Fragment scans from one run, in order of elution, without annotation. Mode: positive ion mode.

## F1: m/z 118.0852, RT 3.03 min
strong (>30%): 118.0838
medium (5-30%): 112.9724 98.9561

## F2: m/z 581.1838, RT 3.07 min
strong (>30%): 566.4296 435.1313 383.1161 273.0774
medium (5-30%): 579.2831 579.2448 578.3218 531.8834 529.2230 526.1497 524.9283 450.1690 432.1529 419.1233 401.1129 394.0610 379.1730 372.1567 340.2691 321.1289 308.1637 285.1253 272.1085 263.0604 262.0442 261.0419 245.1415 244.0285 231.0661 207.0513 167.0723 153.0121 147.0758 129.1044 102.0612 85.0281

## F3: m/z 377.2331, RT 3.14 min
strong (>30%): 369.2323 369.2056 368.7283 361.1823 360.7215 360.2130 357.1264 341.2158 331.0619 311.1861 309.1065 307.1977 307.0862 306.1718 281.1344 265.1295 263.1451 250.0964 248.1305 247.1593 222.1486 221.1158 219.1161 217.1284 201.0482 193.1199 193.0853 189.1240 185.1644 184.0677 181.0915 179.0800 177.0877 167.0774 110.0733 89.0543

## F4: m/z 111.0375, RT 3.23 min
strong (>30%): 108.0158 99.0106 97.0215 96.0098 93.0354 87.0026 83.0378
medium (5-30%): 98.0031

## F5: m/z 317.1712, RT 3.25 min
strong (>30%): 315.1608 302.1691 301.2230 299.1837 281.2272 281.1579 281.1471 269.1776 264.1588 248.9215 241.0424 229.1266 187.1098 180.1080 171.0551 161.0653 159.1210 149.0566 148.1163 147.0730 145.0596 139.0465 134.0730 130.0568 127.1061 121.0633 108.0489 107.0477 99.0410
medium (5-30%): 292.9109 265.2067 263.0711 253.0156 240.2817 188.1243 91.0519

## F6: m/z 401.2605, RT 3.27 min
strong (>30%): 391.6725 385.2000 384.7336 384.2385 382.7148 380.0865 371.2324 366.2279 354.2038 353.1308 332.1221 323.1767 315.0869 305.1832 305.1484 252.1627 251.0370 244.9108 243.1531 233.0736 203.0571 193.0838 179.0718 177.1065 166.0919 149.0979 140.0658 136.0739 133.0826 124.0852 123.1282 121.0984 107.0923 97.0334 90.0645 89.0617

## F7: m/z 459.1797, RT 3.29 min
strong (>30%): 459.1826 89.0561
medium (5-30%): 457.2258 457.1434 456.7763 451.2148 445.1964 426.1929 413.2259 404.8512 404.2474 400.2285 398.1989 365.2849 363.1831 341.1969 340.2392 327.7744 327.2060 309.1096 306.0798 301.0920 296.1076 293.1526 291.1547 262.0919 258.1355 255.1578 255.0576 247.1340 246.0258 233.0644 227.0671 188.0972 185.1289 133.0850

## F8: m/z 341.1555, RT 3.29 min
strong (>30%): 328.1236 325.0950 321.0680 319.0869 317.0661 313.2018 298.1499 297.0045 285.7526 283.1776 271.1153 269.1451 256.0287 249.1318 246.0757 232.1821 230.0515 209.0495 207.1282 207.0967 187.0652 181.0779 181.0458 174.1369 173.1284 172.1228 167.1003 163.0711 135.1132 121.0415 116.0697 107.0847 107.0511 105.0265 95.0462 93.0681

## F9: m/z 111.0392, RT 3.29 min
strong (>30%): 100.0328 99.9194 99.0122 97.0373 88.0254

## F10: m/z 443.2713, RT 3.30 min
strong (>30%): 437.7532 437.2626 437.2278 435.2430 434.7515 426.7773 426.2652 418.1219 359.1068 337.6845 285.1816 285.1447 283.1575 274.1350 271.0269 267.1528 265.1663 262.1434 256.0477 248.1100 241.1361 237.0938 223.1361 210.1172 209.1256 197.1015 192.0162 184.1754 177.0557 155.0623 151.0364 141.0840 133.0789 111.0430 102.0711 89.0580

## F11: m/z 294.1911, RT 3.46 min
strong (>30%): 277.1560 277.0960 260.1490 259.1493 251.1257 249.1731 231.1387 212.1454 210.0802 203.1211 202.1153 198.1248 175.1172 161.0665 160.0682 159.0487 153.0959 145.0983 139.0797 121.0364 95.0522
medium (5-30%): 268.1583 244.0875 241.1360 229.1422 219.9468 209.1046 204.1292 166.0871 165.0715 146.0674 132.0690 121.0636 102.0512 95.0813 85.0336

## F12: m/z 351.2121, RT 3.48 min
strong (>30%): 351.2124 349.1829 334.1998 316.1790 315.1724 314.2202 278.2091 223.0773 210.1149 171.1076 153.0911 103.0760
medium (5-30%): 336.1820 333.1961 327.1996 319.1375 317.2191 290.2199 269.0805 267.0366 263.0622 256.0580 235.0907 212.1195 207.1373 206.0886 192.9903 166.0897
weak (<5%): 181.9112

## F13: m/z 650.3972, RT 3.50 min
strong (>30%): 645.3481 643.8706 642.8657 642.4098 641.8953 641.8846 633.8642 620.1032 588.8738 522.7818 517.2693 483.2945 437.2328 427.1883 405.2048 403.1386 374.8968 369.2119 335.1844 320.1686 304.1226 292.0588 269.0711 267.1604 253.0736 247.1162 209.0992 183.0686 177.1151 167.0675 163.0755 153.0273 139.0542 133.0862 120.0641 85.0282

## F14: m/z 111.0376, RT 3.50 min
strong (>30%): 99.0135 97.0220 96.0064 88.0891 88.0201

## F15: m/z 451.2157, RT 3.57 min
strong (>30%): 435.2701 433.2069 415.6587 397.2400 386.1726 339.0489 328.1276 324.2143 314.0612 310.1559 306.1706 305.1801 299.1260 279.2011 273.1981 261.1415 260.1103 233.1102 229.1361 217.1635 217.1023 207.1084 204.1352 194.1600 186.1286 173.0822 168.0990 167.0774 157.0766 156.0766 155.0668 149.0132 139.0585 136.8729 133.0881 89.0206

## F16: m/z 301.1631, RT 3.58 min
strong (>30%): 284.1758 283.1461 267.2052 267.1595 240.9574 230.1272 227.1306 209.1504 183.1034 169.0954 163.1103 149.1369 149.0665 140.1131 137.0870 137.0589 135.1133 132.9614
medium (5-30%): 299.0813 285.2726 285.1551 284.1523 272.9353 265.1392 247.1687 231.1839 221.0803 213.0961 188.0919 179.1039 164.1201 109.0931

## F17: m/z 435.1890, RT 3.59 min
strong (>30%): 435.1900 417.1779 121.0382
medium (5-30%): 418.1840 416.2623 405.7598 401.1545 400.3082 383.1467 357.2145 355.0349 276.8540 273.2110 271.1612 249.1570 245.9043 243.0849 226.0797 211.1357 206.1366 197.0737 191.0725 189.1593 181.0645 139.0771 139.0546 133.0615 122.0365 121.0940 107.9519 107.0449 105.0714 93.0432 89.0636
weak (<5%): 235.1023 145.0909

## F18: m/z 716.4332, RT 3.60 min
strong (>30%): 710.4147 709.4030 708.4291 707.9529 699.4058 691.8912 657.1981 637.2178 563.1993 559.6713 552.3214 533.1992 479.1281 463.2231 438.4524 435.1909 394.1275 393.2597 367.2025 337.1989 331.1284 294.1031 279.1576 242.9951 221.1249 221.0682 199.0579 195.1000 183.0468 181.0474 177.0906 171.1358 135.1155 133.0842 125.0748 90.0588

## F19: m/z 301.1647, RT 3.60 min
strong (>30%): 285.1328 283.1579 273.1519 267.1887 267.1367 265.1528 265.1260 228.1138 223.1213 221.0593 195.0889 187.0789 172.1046 171.0708 163.1181 137.0604 123.0841 105.0245 101.0614 95.0869 94.0392 89.0674
medium (5-30%): 286.0586 285.2690 284.1788 271.0466 267.1139 266.1660 243.0570 238.1204 227.1241 215.0854 207.1397 181.0511 133.1034
weak (<5%): 223.9535

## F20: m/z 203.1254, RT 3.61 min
strong (>30%): 203.1270 185.1087 149.0862 141.0794 139.1094 131.0905 115.1080 95.0908 78.9696
medium (5-30%): 169.0875 139.9812

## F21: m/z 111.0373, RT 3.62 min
strong (>30%): 99.0083 97.0217 88.0217 87.0026 81.1163 79.0190

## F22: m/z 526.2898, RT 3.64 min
strong (>30%): 523.2672 512.1898 511.3128 507.2886 468.2303 459.2803 425.2133 420.2758 420.0517 416.3517 412.2937 389.2299 375.1963 362.2486 359.1489 352.2093 348.1173 335.2019 326.1251 307.1699 255.2123 245.0481 221.1382 221.1099 209.0786 206.0856 181.0514 177.1116 176.9793 165.0153 163.0522 159.0737 127.0334 110.0378 89.0565 85.0299

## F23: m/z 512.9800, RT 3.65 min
strong (>30%): 507.9066 507.6648 498.9991 496.3116 489.6907 451.4774 427.1258 415.7076 410.1853 410.1128 409.2035 383.6961 360.1064 341.1204 328.7078 327.1706 323.1414 299.0677 291.0670 270.1314 251.0720 248.1699 219.0691 208.9752 195.0670 191.1085 188.1084 181.0942 177.1158 173.0764 155.0724 140.1225 135.0487 133.0872 111.0403 95.0483

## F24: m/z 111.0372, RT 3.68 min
strong (>30%): 111.0370 99.0096 98.5130 90.5277
medium (5-30%): 99.5286 88.4682
weak (<5%): 98.5394

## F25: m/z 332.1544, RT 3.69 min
strong (>30%): 149.0565 109.0621
medium (5-30%): 330.2163 321.1365 316.2108 314.1004 313.1604 308.8902 303.1799 299.0851 297.2124 296.1871 295.1923 289.9084 289.1271 271.1356 266.2088 249.1199 223.1396 216.1251 216.0929 213.1137 212.1311 204.1014 199.0858 198.0633 192.1379 191.1499 155.0701 150.0660 140.0662 133.0625 106.0295 105.0288 92.0508 86.0947

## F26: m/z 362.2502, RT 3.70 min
strong (>30%): 360.2466 345.2492 327.2410 327.1675 327.1352 326.2304 309.1966 308.2280 301.1931 285.1691 273.0739 269.2145 255.1682 251.2085 240.1563 238.1825 238.1058 233.2564 230.1427 219.1342 205.0142 198.1838 198.0998 181.1266 181.0506 160.0885 159.1191 151.1126 139.1150 137.0291 135.1136 125.0952 114.0571 111.0476 109.0871 84.0576

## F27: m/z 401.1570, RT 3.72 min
strong (>30%): 399.2262 394.2742 383.1443 371.1619 368.1243 367.2050 365.2287 356.1175 355.6763 330.0971 324.0642 317.0950 312.1268 311.0846 299.0678 298.0750 296.2485 293.0375 292.0616 291.1016 282.0953 267.1631 260.0784 259.1624 255.0694 247.0970 235.0661 219.1074 219.0880 205.0652 187.0683 179.1014 147.1144 140.0802 139.0750 111.0809

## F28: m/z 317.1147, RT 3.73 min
strong (>30%): 317.1108 300.2102 247.0720 151.0807
medium (5-30%): 300.1505 299.1950 298.2131 298.1780 285.0278 283.1748 282.2098 282.0085 281.1646 263.1169 263.0427 255.1171 251.0910 250.0746 246.1760 242.1409 225.1886 225.0769 218.0904 211.1390 189.1706 179.0881 173.0817 150.0708 149.1006 149.0583 139.1125 108.0926 107.0502 105.0288 99.0789 96.0764

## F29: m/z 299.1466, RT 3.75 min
strong (>30%): 299.1441 287.1083 283.1775 283.0872 282.0679 281.1439 275.2354 271.8718 269.0699 266.1658 265.1387 257.2546 253.1389 241.0897 233.0856 213.0986 212.1304 211.0753 208.1421 200.0822 199.0908 198.0571 197.1238 197.0682 183.1488 181.0724 180.0813 143.1053 142.1604 111.0786 107.0490 95.0811 94.0834
medium (5-30%): 283.2711 207.1767

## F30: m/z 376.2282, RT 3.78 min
strong (>30%): 376.2287 359.2055 358.2199 343.1969 340.2215 325.1924 289.0559 252.1537 246.1679 236.9627 206.1384 203.1000 195.1253 193.0758 190.1424 189.1269 188.1257 163.0879 143.1104
medium (5-30%): 374.1613 341.1893 334.0928 332.2096 302.1491 287.0181 285.1721 277.1669 247.1626 238.0595 232.1704 225.0739 208.1541 158.0924 148.1191 133.0807 107.0904

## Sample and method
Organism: Homo sapiens
MS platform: maXis
Sample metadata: material: skin swab, Face; treatment: personal products resumed; clinical group: healthy; method: C18 positive ESI, maXis Q-TOF; time: week 9
Title: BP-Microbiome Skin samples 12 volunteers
